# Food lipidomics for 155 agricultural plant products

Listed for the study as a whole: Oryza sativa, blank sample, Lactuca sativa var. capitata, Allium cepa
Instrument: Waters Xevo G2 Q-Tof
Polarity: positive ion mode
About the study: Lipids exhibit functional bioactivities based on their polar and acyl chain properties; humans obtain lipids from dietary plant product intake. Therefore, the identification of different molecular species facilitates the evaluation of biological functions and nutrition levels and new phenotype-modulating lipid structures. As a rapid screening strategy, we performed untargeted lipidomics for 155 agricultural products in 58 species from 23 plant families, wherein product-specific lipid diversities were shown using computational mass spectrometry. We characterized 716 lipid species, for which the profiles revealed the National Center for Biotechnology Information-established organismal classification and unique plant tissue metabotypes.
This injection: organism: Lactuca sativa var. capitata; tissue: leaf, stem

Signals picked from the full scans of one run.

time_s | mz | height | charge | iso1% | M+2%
423 | 870.687 | 1.1e3 | 1 | 47 | -
423 | 575.521 | 9.6e2 | - | - | -
424 | 806.658 | 4.9e2 | - | - | -
424 | 747.591 | 4.8e2 | - | - | -
424 | 578.585 | 4.7e2 | - | - | -
424 | 691.508 | 3.4e2 | - | - | -
424 | 207.159 | 3.3e2 | - | - | -
424 | 536.435 | 7.6e2 | - | - | -
424 | 888.774 | 4.6e2 | - | - | -
425 | 637.621 | 5.8e2 | - | - | -
425 | 828.652 | 4.9e2 | - | - | -
425 | 698.599 | 7.5e2 | - | - | -
425 | 552.570 | 7.2e2 | - | - | -
425 | 889.776 | 6.6e2 | - | - | -
425 | 209.082 | 3.0e2 | - | - | -
425 | 147.937 | 2.7e2 | - | - | -
425 | 713.554 | 2.4e2 | - | - | -
426 | 815.647 | 1.1e3 | - | - | -
426 | 826.646 | 1.0e3 | - | - | -
426 | 928.745 | 9.8e2 | 1 | 74 | -
426 | 856.705 | 9.6e2 | - | - | -
426 | 818.591 | 8.4e2 | - | - | -
426 | 237.112 | 7.9e2 | - | - | -
426 | 756.549 | 7.6e2 | - | - | -
426 | 559.545 | 6.3e2 | 1 | 38 | -
426 | 827.668 | 6.3e2 | - | - | -
426 | 817.597 | 6.0e2 | - | - | -
426 | 893.529 | 4.8e2 | - | - | -
426 | 869.713 | 4.8e2 | - | - | -
426 | 943.735 | 2.4e2 | - | - | -
426 | 841.692 | 1.1e3 | - | - | -
426 | 580.575 | 7.5e2 | - | - | -
426 | 758.551 | 7.3e2 | - | - | -
426 | 611.571 | 4.7e2 | - | - | -
426 | 392.287 | 4.4e2 | - | - | -
426 | 559.537 | 4.4e2 | - | - | -
426 | 645.477 | 3.2e2 | - | - | -
426 | 716.520 | 3.1e2 | - | - | -
426 | 943.757 | 2.6e2 | - | - | -
426 | 816.673 | 2.6e2 | - | - | -
426 | 942.754 | 2.4e2 | - | - | -
427 | 1441.994 | 8.7e2 | 1 | 23 | -
427 | 1441.018 | 5.8e2 | - | - | -
427 | 546.526 | 5.1e2 | - | - | -
427 | 889.759 | 4.3e2 | - | - | -
427 | 1438.986 | 3.2e2 | - | - | -
427 | 327.306 | 3.0e2 | - | - | -
427 | 139.126 | 2.6e2 | - | - | -
427 | 790.459 | 2.3e2 | - | - | -
427 | 759.572 | 2.3e2 | - | - | -
428 | 912.639 | 8.0e2 | - | - | -
428 | 868.694 | 4.9e2 | - | - | -
428 | 787.457 | 4.6e2 | - | - | -
428 | 171.147 | 4.3e2 | - | - | -
428 | 147.931 | 4.0e2 | - | - | -
428 | 149.022 | 3.6e2 | - | - | -
428 | 551.428 | 3.5e2 | - | - | -
428 | 199.168 | 3.4e2 | - | - | -
429 | 859.556 | 8.6e2 | 1 | 59 | -
429 | 979.590 | 5.0e2 | - | - | -
429 | 1466.976 | 4.5e2 | - | - | -
429 | 163.150 | 3.7e2 | - | - | -
429 | 905.697 | 3.4e2 | - | - | -
429 | 914.770 | 3.1e2 | - | - | -
429 | 894.543 | 2.5e2 | - | - | -
430 | 919.773 | 8.7e2 | - | - | -
430 | 894.727 | 8.6e2 | - | - | -
430 | 946.755 | 7.7e2 | - | - | -
430 | 778.561 | 4.5e2 | - | - | -
430 | 979.780 | 3.5e2 | - | - | -
430 | 779.612 | 3.4e2 | - | - | -
430 | 1021.830 | 7.8e2 | - | - | -
430 | 964.760 | 6.8e2 | - | - | -
430 | 897.685 | 5.2e2 | - | - | -
430 | 1021.799 | 4.2e2 | - | - | -
430 | 913.624 | 3.1e2 | - | - | -
430 | 781.552 | 2.4e2 | - | - | -
431 | 960.778 | 9.6e2 | - | - | -
431 | 1440.985 | 6.5e2 | - | - | -
431 | 978.758 | 5.1e2 | - | - | -
431 | 947.787 | 2.7e2 | 1 | 64 | -
431 | 904.736 | 1.1e3 | - | - | -
431 | 1020.827 | 6.1e2 | - | - | -
431 | 752.642 | 2.5e2 | - | - | -
432 | 782.566 | 6.1e2 | - | - | -
433 | 871.580 | 1.0e3 | - | - | -
433 | 778.519 | 4.4e2 | - | - | -
433 | 780.550 | 1.1e3 | - | - | -
433 | 871.530 | 3.4e2 | - | - | -
434 | 919.732 | 6.3e2 | - | - | -
434 | 879.696 | 4.7e2 | - | - | -
434 | 853.698 | 6.4e2 | - | - | -
434 | 169.139 | 4.8e2 | - | - | -
434 | 338.344 | 4.5e2 | - | - | -
434 | 690.526 | 2.5e2 | - | - | -
435 | 872.575 | 7.4e2 | - | - | -
435 | 714.513 | 4.7e2 | - | - | -
435 | 392.293 | 3.1e2 | - | - | -
435 | 871.708 | 2.7e2 | - | - | -
435 | 882.739 | 8.1e2 | - | - | -
435 | 758.568 | 8.0e2 | - | - | -
435 | 982.312 | 3.4e2 | - | - | -
435 | 171.151 | 2.5e2 | - | - | -
435 | 781.557 | 5.0e2 | - | - | -
435 | 698.672 | 3.1e2 | - | - | -
436 | 881.733 | 5.1e2 | - | - | -
436 | 183.148 | 3.3e2 | - | - | -
436 | 1417.980 | 3.1e2 | - | - | -
436 | 1467.012 | 2.8e2 | - | - | -
436 | 884.705 | 2.3e2 | - | - | -
436 | 871.695 | 4.4e2 | - | - | -
436 | 392.274 | 7.0e2 | - | - | -
436 | 783.573 | 5.6e2 | 1 | 23 | -
436 | 940.800 | 3.3e2 | - | - | -
436 | 430.380 | 2.9e2 | - | - | -
436 | 169.135 | 6.0e2 | - | - | -
436 | 778.560 | 4.7e2 | - | - | -
436 | 129.104 | 4.0e2 | - | - | -
436 | 279.096 | 2.6e2 | - | - | -
437 | 880.717 | 4.5e2 | - | - | -
437 | 781.569 | 3.3e2 | - | - | -
437 | 139.124 | 3.2e2 | - | - | -
437 | 149.931 | 9.3e2 | - | - | -
437 | 535.430 | 8.9e2 | - | - | -
437 | 149.025 | 8.3e2 | - | - | -
437 | 171.148 | 4.1e2 | - | - | -
437 | 392.286 | 5.0e2 | - | - | -
437 | 893.521 | 4.1e2 | - | - | -
437 | 698.654 | 3.1e2 | - | - | -
437 | 207.157 | 2.7e2 | - | - | -
437 | 595.478 | 2.7e2 | - | - | -
437 | 188.961 | 1.1e3 | - | - | -
437 | 736.686 | 7.9e2 | - | - | -
437 | 1442.992 | 4.1e2 | - | - | -
437 | 882.752 | 4.0e2 | - | - | -
438 | 170.130 | 1.0e3 | - | - | -
438 | 147.933 | 9.8e2 | - | - | -
438 | 429.372 | 8.3e2 | - | - | -
438 | 756.538 | 5.2e2 | - | - | -
438 | 871.750 | 3.7e2 | - | - | -
438 | 782.587 | 2.5e2 | - | - | -
438 | 940.766 | 4.3e2 | - | - | -
438 | 553.429 | 3.1e2 | - | - | -
438 | 929.823 | 2.9e2 | - | - | -
438 | 580.562 | 5.7e2 | 1 | 58 | -
438 | 756.568 | 2.7e2 | - | - | -
438 | 907.762 | 8.6e2 | - | - | -
438 | 909.784 | 8.1e2 | - | - | -
438 | 870.675 | 5.4e2 | - | - | -
438 | 536.433 | 4.8e2 | - | - | -
438 | 981.299 | 3.7e2 | - | - | -
438 | 890.757 | 3.1e2 | - | - | -
438 | 982.806 | 3.1e2 | - | - | -
438 | 155.118 | 3.0e2 | - | - | -
438 | 895.551 | 2.3e2 | - | - | -
439 | 872.587 | 4.5e2 | - | - | -
439 | 980.252 | 4.3e2 | - | - | -
439 | 909.755 | 4.0e2 | - | - | -
439 | 830.643 | 4.0e2 | - | - | -
439 | 890.734 | 3.4e2 | - | - | -
439 | 158.156 | 2.4e2 | - | - | -
439 | 689.670 | 6.7e2 | - | - | -
439 | 870.718 | 4.1e2 | - | - | -
439 | 933.744 | 3.9e2 | - | - | -
439 | 1444.011 | 3.5e2 | - | - | -
439 | 905.764 | 2.4e2 | - | - | -
439 | 781.580 | 4.2e2 | - | - | -
439 | 980.287 | 3.8e2 | - | - | -
439 | 781.544 | 2.6e2 | - | - | -
440 | 842.667 | 4.1e2 | - | - | -
440 | 712.505 | 2.7e2 | - | - | -
440 | 930.805 | 2.6e2 | - | - | -
440 | 190.960 | 7.5e2 | - | - | -
440 | 894.738 | 7.5e2 | - | - | -
440 | 551.433 | 3.5e2 | - | - | -
440 | 534.419 | 2.7e2 | - | - | -
440 | 716.685 | 2.4e2 | - | - | -
440 | 535.429 | 4.9e2 | - | - | -
440 | 397.386 | 4.3e2 | - | - | -
440 | 714.510 | 4.2e2 | - | - | -
440 | 392.290 | 3.8e2 | - | - | -
440 | 752.674 | 2.6e2 | - | - | -
440 | 1440.988 | 5.6e2 | - | - | -
440 | 870.693 | 4.4e2 | - | - | -
440 | 397.381 | 3.5e2 | - | - | -
441 | 729.687 | 5.3e2 | - | - | -
441 | 783.576 | 4.0e2 | - | - | -
441 | 894.536 | 3.3e2 | - | - | -
441 | 872.689 | 2.5e2 | - | - | -
441 | 928.789 | 1.0e3 | - | - | -
441 | 188.959 | 9.7e2 | - | - | -
441 | 756.551 | 5.6e2 | - | - | -
441 | 169.138 | 3.0e2 | - | - | -
441 | 778.535 | 2.9e2 | - | - | -
441 | 758.694 | 2.6e2 | - | - | -
441 | 190.959 | 9.3e2 | - | - | -
441 | 1443.014 | 4.4e2 | - | - | -
441 | 714.499 | 3.9e2 | - | - | -
441 | 905.748 | 3.2e2 | - | - | -
441 | 199.165 | 3.1e2 | - | - | -
